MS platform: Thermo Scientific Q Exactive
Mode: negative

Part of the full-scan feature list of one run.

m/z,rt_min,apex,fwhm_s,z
231.062,7.55,3.9e4,13,-
126.905,7.57,3.8e5,42,-
86.000,7.57,1.4e5,118,-
176.984,7.57,1.4e5,25,-
304.857,7.57,4.9e4,42,-
240.882,7.57,4.7e4,36,-
165.050,7.57,4.1e4,57,-
176.002,7.60,9.4e4,15,-
149.055,7.60,6.0e4,118,-
114.936,7.62,3.8e4,38,-
156.965,7.65,7.3e4,74,-
176.984,7.69,1.4e5,19,-
141.070,7.69,9.3e4,13,-
134.973,7.69,4.7e4,70,-
114.031,7.72,6.5e4,10,-
97.004,7.72,4.6e4,10,-
214.995,7.72,3.9e4,7,-
375.131,7.74,9.6e4,7,-
232.979,7.74,5.2e4,78,-
255.089,7.77,2.1e5,9,1
435.152,7.77,1.1e5,9,-
134.036,7.77,8.4e4,67,-
130.060,7.79,7.9e4,71,-
185.043,7.79,6.1e4,12,-
136.991,7.79,5.4e4,115,-
95.010,7.79,5.4e4,49,-
156.005,7.79,5.3e4,115,-
114.936,7.79,4.3e4,10,-
94.952,7.79,4.1e4,22,-
165.019,7.79,3.9e4,84,-
103.073,7.82,1.1e5,13,-
313.098,7.82,5.9e4,12,-
246.898,7.86,9.4e4,54,-
180.926,7.89,1.4e5,71,-
359.152,7.89,9.1e4,12,1
222.937,7.91,8.4e4,65,-
88.998,7.91,4.4e4,20,-
205.098,7.94,2.1e5,9,1
307.112,7.94,5.3e4,13,-
196.994,7.96,9.9e4,117,-
